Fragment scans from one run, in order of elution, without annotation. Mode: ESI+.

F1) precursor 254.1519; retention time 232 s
TALL (> 40 %)	254.1558
MEDIUM (10–40 %)	80.9501, 109.0653, 119.0825, 131.0680, 137.0602, 137.0949, 142.0481, 173.0877, 178.0571, 187.0326, 195.1396, 197.1155, 216.0277

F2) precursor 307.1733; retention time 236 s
TALL (> 40 %)	307.1753
MEDIUM (10–40 %)	81.0680, 143.0523, 172.0900, 173.0961, 189.1293, 201.1247, 202.1341, 218.1675, 251.1077, 305.1626
SHORT (≤ 10 %)	125.0598, 193.0807, 203.1382

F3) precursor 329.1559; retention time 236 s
TALL (> 40 %)	329.1553
MEDIUM (10–40 %)	93.0607, 98.9836, 106.0269, 165.0191, 168.0605, 176.0715, 209.0244, 211.0754, 255.1141, 259.1024, 284.0387, 305.1336, 327.1823

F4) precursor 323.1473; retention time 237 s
TALL (> 40 %)	323.1489
MEDIUM (10–40 %)	148.9936, 297.0350
SHORT (≤ 10 %)	99.0418, 163.1054, 188.9693, 197.0096, 215.0994, 251.1253, 263.1275, 315.0400, 316.0414, 321.2057, 321.2295

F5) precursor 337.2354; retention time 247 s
TALL (> 40 %)	337.2390
MEDIUM (10–40 %)	113.0600, 168.9976, 209.0754, 252.2156, 335.1510, 335.2193
SHORT (≤ 10 %)	95.0859, 109.0669, 123.0471, 139.0042, 195.1043, 197.0833, 293.1248

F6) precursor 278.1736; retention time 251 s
TALL (> 40 %)	278.1710
MEDIUM (10–40 %)	95.0844, 99.0793, 101.0607, 125.0180, 136.0462, 141.0557, 145.0173, 153.0252, 169.0449, 181.0794, 206.0865, 212.0901, 219.0049

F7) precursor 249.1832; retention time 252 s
TALL (> 40 %)	249.1833
MEDIUM (10–40 %)	112.9957, 123.0792, 134.0297, 137.0531, 139.0041, 141.9291, 156.0424, 169.0547, 241.0273
SHORT (≤ 10 %)	81.0680, 134.0130, 149.0599, 156.0934

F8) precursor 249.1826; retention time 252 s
TALL (> 40 %)	249.1819
SHORT (≤ 10 %)	94.0749, 95.0264, 139.0048, 153.0181, 169.0531, 173.0081, 179.0698, 182.9888, 197.0353, 200.0929, 205.1294, 221.2327, 223.0990

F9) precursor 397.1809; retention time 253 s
TALL (> 40 %)	397.1816
SHORT (≤ 10 %)	120.0527, 120.0820, 157.0199, 166.0895, 205.1614, 223.1050, 233.1120, 267.0221, 267.1199, 353.1982, 354.1920, 354.8987, 372.2321

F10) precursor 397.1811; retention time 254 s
TALL (> 40 %)	397.1817
SHORT (≤ 10 %)	281.1426

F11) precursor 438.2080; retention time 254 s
TALL (> 40 %)	397.1814
MEDIUM (10–40 %)	398.1852, 415.1905
SHORT (≤ 10 %)	399.1802, 412.6845, 413.1814, 421.1886, 421.6923, 422.1879

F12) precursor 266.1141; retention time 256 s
TALL (> 40 %)	243.0994
MEDIUM (10–40 %)	109.0998, 111.0820, 120.0341, 123.0803, 124.9881, 164.9856, 169.0347, 171.0266, 179.1051, 201.0261, 203.0869, 224.0676, 255.1077

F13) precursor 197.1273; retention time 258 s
TALL (> 40 %)	197.1277
MEDIUM (10–40 %)	82.0622, 91.0535, 95.0821, 115.0294, 123.0407, 132.9567, 135.0118, 169.1363, 171.0325, 177.0574, 188.0518
SHORT (≤ 10 %)	96.0857, 139.0050

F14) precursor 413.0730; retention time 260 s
TALL (> 40 %)	413.0731
MEDIUM (10–40 %)	411.0967
SHORT (≤ 10 %)	75.0430, 83.0486, 119.0840, 122.9799, 145.1010, 157.0181, 175.0298, 211.1457, 213.0790, 229.1235, 271.0461, 334.8238

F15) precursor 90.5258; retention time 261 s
TALL (> 40 %)	77.9975, 87.0035
MEDIUM (10–40 %)	79.0167, 82.9950, 88.0057, 88.0226
SHORT (≤ 10 %)	81.9385

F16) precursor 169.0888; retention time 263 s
TALL (> 40 %)	84.9588, 85.0633, 93.0731, 105.9438, 109.0648, 111.0812, 124.0935, 125.0921, 136.0127, 141.0035, 158.0286, 167.1051
MEDIUM (10–40 %)	145.0009, 151.0890

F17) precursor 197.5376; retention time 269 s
TALL (> 40 %)	186.0287, 195.0339
MEDIUM (10–40 %)	75.0262, 114.9521, 130.9841, 187.0271, 188.9727, 196.0329
SHORT (≤ 10 %)	93.0366, 133.0129, 148.9945, 149.0454, 151.0251, 177.0247

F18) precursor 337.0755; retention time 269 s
TALL (> 40 %)	337.0756
MEDIUM (10–40 %)	281.0525, 299.0633
SHORT (≤ 10 %)	191.0016, 207.0339, 223.0635, 225.0442, 248.9901, 265.0211, 267.0001, 283.0310, 297.0851, 300.0643, 301.0597

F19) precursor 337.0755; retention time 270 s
TALL (> 40 %)	337.0762
MEDIUM (10–40 %)	299.0619
SHORT (≤ 10 %)	186.0313, 196.0325, 207.0345, 223.0655, 225.0435, 265.0200, 266.9969, 281.0514, 282.0533, 283.0295, 297.0832, 300.0644

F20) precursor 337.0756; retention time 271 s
TALL (> 40 %)	337.0762
MEDIUM (10–40 %)	299.0610
SHORT (≤ 10 %)	186.0296, 187.0291, 188.9742, 195.0341, 223.0378, 223.0668, 225.0445, 248.9868, 267.0070, 281.0505, 297.0813, 300.0630

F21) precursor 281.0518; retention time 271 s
TALL (> 40 %)	248.9889, 265.0206, 267.0002, 281.0531
MEDIUM (10–40 %)	191.0022, 205.0160, 207.0323, 209.0107, 223.0257, 225.0423, 249.9853, 266.0194, 267.9978, 268.9965

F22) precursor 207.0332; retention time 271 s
TALL (> 40 %)	191.0027, 207.0334
MEDIUM (10–40 %)	133.0125, 162.9694, 189.0200
SHORT (≤ 10 %)	75.0260, 118.9972, 151.0238, 164.9847, 175.9784, 186.0309, 192.0022, 192.9980, 194.0149

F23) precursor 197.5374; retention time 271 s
TALL (> 40 %)	186.0286, 195.0338
MEDIUM (10–40 %)	75.0262, 114.9523, 130.9831, 132.9659, 148.9947, 187.0278, 196.0334
SHORT (≤ 10 %)	91.0570, 133.0120, 150.9765, 177.0244, 188.9716

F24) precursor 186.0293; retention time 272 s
TALL (> 40 %)	186.0305
MEDIUM (10–40 %)	75.0265, 131.9776, 132.9629, 133.0122, 144.0430, 149.0441, 153.0956, 158.1424, 163.9404, 172.9364
SHORT (≤ 10 %)	87.0421, 121.1001, 134.9429

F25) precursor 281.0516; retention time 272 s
TALL (> 40 %)	248.9903, 267.0005, 281.0518
MEDIUM (10–40 %)	192.9929, 194.9988, 203.0014, 207.0303, 225.0415, 249.9894, 265.0262, 266.0298
SHORT (≤ 10 %)	140.0616, 209.0166, 210.9906

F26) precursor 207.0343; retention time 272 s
TALL (> 40 %)	191.0010, 207.0350
MEDIUM (10–40 %)	191.9999, 196.9787
SHORT (≤ 10 %)	107.0479, 118.9984, 137.0093, 151.0277, 162.9700, 177.0235, 178.9642, 186.0374, 192.9969, 196.0330

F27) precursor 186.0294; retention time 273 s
TALL (> 40 %)	186.0279
MEDIUM (10–40 %)	75.0321, 84.9605, 104.0708, 114.9490, 126.0547, 127.0747, 130.9815, 134.9584, 148.9932, 149.0470, 151.0213, 161.1017, 167.0074

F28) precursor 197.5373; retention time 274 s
TALL (> 40 %)	186.0297, 195.0347
MEDIUM (10–40 %)	196.0351
SHORT (≤ 10 %)	75.0261, 130.9846, 132.9630, 148.9938, 177.0293, 187.0285, 188.9697, 192.9660

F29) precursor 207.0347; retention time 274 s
TALL (> 40 %)	191.0010, 207.0324
MEDIUM (10–40 %)	84.9590, 133.0144, 141.0216, 164.9903, 178.9613, 186.0307, 189.0215, 192.0030
SHORT (≤ 10 %)	137.0521, 167.0542, 205.0076, 205.1255

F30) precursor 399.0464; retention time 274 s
TALL (> 40 %)	188.9696, 371.0534
MEDIUM (10–40 %)	130.9853, 132.9612, 189.9749, 205.0015, 206.9827, 223.0109, 224.9947, 241.0249, 243.0029, 353.0415, 372.0507
SHORT (≤ 10 %)	123.0421

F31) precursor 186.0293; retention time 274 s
TALL (> 40 %)	186.0294
MEDIUM (10–40 %)	84.9582, 139.0784, 153.9621, 177.0216
SHORT (≤ 10 %)	76.0233, 97.0191, 113.9634, 126.0074, 134.0550, 142.9328, 145.9551, 167.1065, 182.0939

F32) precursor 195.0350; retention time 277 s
TALL (> 40 %)	186.0319, 195.0339
MEDIUM (10–40 %)	75.0242, 86.0677, 107.0522, 132.0456, 132.9634, 135.0448, 151.0207, 154.0747, 155.1268, 156.0650, 186.0080, 188.9730

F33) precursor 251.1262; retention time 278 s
TALL (> 40 %)	251.1267
MEDIUM (10–40 %)	115.0723, 123.0420, 135.1192, 156.0407, 157.0146, 173.1316, 175.0273, 179.0690, 203.0900, 207.0566, 210.9397, 211.1391, 241.0568

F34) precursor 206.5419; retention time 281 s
TALL (> 40 %)	190.9995, 195.0333
MEDIUM (10–40 %)	84.9630, 98.9712, 123.0075, 133.0162, 152.0539, 160.0652, 160.1174, 162.0947, 164.9862, 170.0654, 186.0308, 194.0280

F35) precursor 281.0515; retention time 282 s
TALL (> 40 %)	149.0251, 248.9913, 265.0201, 266.9994, 281.0494
MEDIUM (10–40 %)	97.0643, 163.1101, 193.0857, 201.1326, 207.0346, 209.0145, 225.0446, 235.1326, 249.9862

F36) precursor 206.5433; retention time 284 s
TALL (> 40 %)	84.9596, 133.0117, 191.0037
MEDIUM (10–40 %)	114.9526, 117.0553, 122.0593, 123.0140, 130.0798, 130.9839, 144.0613, 176.9812, 178.9702, 181.1625, 195.0215

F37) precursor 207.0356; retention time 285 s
TALL (> 40 %)	191.0026, 207.0376
MEDIUM (10–40 %)	84.9637, 107.0574, 118.9993, 125.9886, 148.0897, 160.9541, 168.1422, 178.9641, 180.9798, 186.0265, 192.9848, 194.9567

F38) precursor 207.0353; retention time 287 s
TALL (> 40 %)	151.0222, 175.9741, 189.0219, 190.9972, 207.0333
MEDIUM (10–40 %)	98.9893, 109.0649, 125.9836, 139.0105, 151.0420, 170.9861, 186.0296, 192.0033, 196.9734

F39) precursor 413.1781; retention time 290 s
TALL (> 40 %)	413.1735
MEDIUM (10–40 %)	88.0448, 97.0699, 128.1173, 164.0821, 224.1053, 241.0315, 259.0761, 266.1358, 276.1091, 357.2732, 411.0809, 411.1659, 411.2114

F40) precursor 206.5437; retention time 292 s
TALL (> 40 %)	84.9562, 125.9861, 146.0580, 149.0431, 188.0767, 191.0052, 195.0338, 196.0278
MEDIUM (10–40 %)	133.0129, 140.0105, 153.0621, 162.9821, 178.9789, 191.9960

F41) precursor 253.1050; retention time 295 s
TALL (> 40 %)	79.0520, 95.0864, 97.1008, 98.9763, 99.0455, 123.0409, 137.0598, 137.0947, 137.1293, 193.0613, 223.0923, 231.2241, 237.1143, 253.1052

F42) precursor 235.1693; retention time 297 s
TALL (> 40 %)	235.1695
MEDIUM (10–40 %)	97.9931, 120.0797, 123.0390, 123.0825, 137.0590, 177.1252, 179.1138, 192.1121, 223.0383
SHORT (≤ 10 %)	98.9761, 121.0529, 193.1142, 205.0719

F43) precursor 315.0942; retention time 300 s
TALL (> 40 %)	207.0321, 223.0634, 225.0435
MEDIUM (10–40 %)	191.0017, 209.0131, 224.0664, 226.0435, 281.0493, 299.0619
SHORT (≤ 10 %)	208.0362, 227.0277, 227.0401, 248.9874, 300.0637

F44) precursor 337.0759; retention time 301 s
TALL (> 40 %)	337.0748
MEDIUM (10–40 %)	221.1535, 277.2129, 299.0789, 335.1846, 335.2180
SHORT (≤ 10 %)	111.0028, 137.0542, 164.0796, 197.0464, 205.0166, 208.0366, 273.1678, 285.1197

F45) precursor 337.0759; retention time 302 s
TALL (> 40 %)	337.0793
MEDIUM (10–40 %)	99.0828, 139.0056, 163.0771, 169.0402, 192.1156, 209.1145, 223.0362, 225.0463, 233.1172, 233.1859, 277.1376, 281.0501, 326.6930

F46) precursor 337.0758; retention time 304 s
TALL (> 40 %)	337.0774
MEDIUM (10–40 %)	163.0829, 181.0612, 297.0810, 299.0733, 335.2173
SHORT (≤ 10 %)	86.0935, 198.9685, 237.0920, 241.7687, 247.2032, 277.1464, 316.1892, 326.6707

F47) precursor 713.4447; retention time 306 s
TALL (> 40 %)	713.4446
SHORT (≤ 10 %)	125.0180, 139.0000, 140.0872, 145.1004, 167.1079, 209.0792, 251.0973, 287.1511, 290.9393, 324.8866, 381.1435, 711.3593, 711.5557

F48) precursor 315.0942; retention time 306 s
TALL (> 40 %)	223.0645, 225.0445
MEDIUM (10–40 %)	191.0023, 207.0317, 208.0362, 209.0117, 224.0637, 226.0434, 227.0368, 281.0535, 299.0621, 300.0584
SHORT (≤ 10 %)	191.9987, 283.0328

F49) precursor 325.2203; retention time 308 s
TALL (> 40 %)	325.2204
MEDIUM (10–40 %)	164.0753, 178.1051, 195.0855, 197.0804, 209.0891, 213.0937, 233.1332, 263.2280
SHORT (≤ 10 %)	121.9935, 179.1119, 211.1032, 251.9273, 253.1114

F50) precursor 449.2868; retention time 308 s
TALL (> 40 %)	449.2857
MEDIUM (10–40 %)	419.1789
SHORT (≤ 10 %)	99.0809, 111.0110, 126.0547, 139.0044, 147.0712, 180.1103, 188.9676, 218.0742, 311.1108, 393.9762, 420.1794, 437.1772

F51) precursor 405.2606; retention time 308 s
TALL (> 40 %)	405.2624
MEDIUM (10–40 %)	123.0396, 176.0742, 179.0703, 215.0785, 233.0785, 255.1302
SHORT (≤ 10 %)	98.9741, 157.0175, 159.0582, 167.0691, 208.0019, 311.1211, 376.0511

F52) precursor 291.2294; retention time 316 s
TALL (> 40 %)	291.2315
MEDIUM (10–40 %)	233.1165
SHORT (≤ 10 %)	81.0704, 96.9976, 117.0687, 126.0641, 128.0762, 203.0916, 206.1254, 207.1383, 235.0962, 267.0467, 273.1392, 275.0786

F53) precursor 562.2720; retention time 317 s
TALL (> 40 %)	283.2648
MEDIUM (10–40 %)	284.2670, 482.3192
SHORT (≤ 10 %)	123.0428, 157.0166, 165.1666, 174.0031, 181.0468, 189.0433, 204.1082, 239.2051, 343.1922, 483.3254, 560.1313

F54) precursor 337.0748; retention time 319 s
TALL (> 40 %)	335.1269, 337.0748
MEDIUM (10–40 %)	95.0853, 123.0406, 179.0714, 215.1004, 296.1036, 299.0569, 335.1866, 335.2143
SHORT (≤ 10 %)	100.0736, 151.0768, 185.0953, 331.1312

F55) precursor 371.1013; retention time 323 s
TALL (> 40 %)	285.0092, 355.0706
MEDIUM (10–40 %)	91.0575, 149.0442, 167.0547, 250.9693, 265.0205, 267.0000, 268.9800, 281.0520, 286.0100, 299.0663, 356.0698, 357.0678

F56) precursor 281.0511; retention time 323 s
TALL (> 40 %)	149.0235, 248.9892, 265.0216, 266.9998, 281.0536
MEDIUM (10–40 %)	191.0004, 192.0032, 205.0145, 207.0290, 223.0288, 225.0487, 227.0206, 229.0005, 268.0009

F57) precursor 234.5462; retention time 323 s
TALL (> 40 %)	223.0383
MEDIUM (10–40 %)	130.9851, 188.9706, 214.0309, 224.0356, 232.0436
SHORT (≤ 10 %)	75.0259, 132.9620, 133.0142, 148.9930, 206.9806, 207.0365, 224.9938, 225.0471

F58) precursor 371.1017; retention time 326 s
TALL (> 40 %)	285.0102, 355.0700
MEDIUM (10–40 %)	91.0574, 267.0001, 268.0002, 268.9793, 281.0524, 286.0099, 299.0607, 356.0735, 357.0697
SHORT (≤ 10 %)	283.0351, 287.0075, 303.0203

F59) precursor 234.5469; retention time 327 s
TALL (> 40 %)	223.0377
MEDIUM (10–40 %)	191.0013, 214.0341, 224.0364
SHORT (≤ 10 %)	75.0300, 130.9858, 133.0173, 169.0358, 187.0196, 188.9714, 206.9904, 215.0336, 224.9895, 232.0455

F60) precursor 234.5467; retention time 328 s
TALL (> 40 %)	223.0388
MEDIUM (10–40 %)	188.9760, 206.9872, 214.0396, 224.0328, 225.0407, 232.0432
SHORT (≤ 10 %)	148.9971, 149.0442, 162.1078, 167.0062, 185.0828, 198.0038, 215.0342

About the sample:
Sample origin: Eggerthella lenta
Acquired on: maXis
Preparation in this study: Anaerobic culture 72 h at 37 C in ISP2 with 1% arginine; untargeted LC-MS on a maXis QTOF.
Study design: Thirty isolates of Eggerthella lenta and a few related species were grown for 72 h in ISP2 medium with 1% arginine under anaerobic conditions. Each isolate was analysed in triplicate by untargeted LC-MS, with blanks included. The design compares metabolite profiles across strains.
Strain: 28B
Time: 72 h
Method: maXis
Setting: anaerobic, 37 C
Medium: ISP2 with 1% arginine
Dataset: UCSF E lenta cultures of 30 isolates
Tags: culture
MassIVE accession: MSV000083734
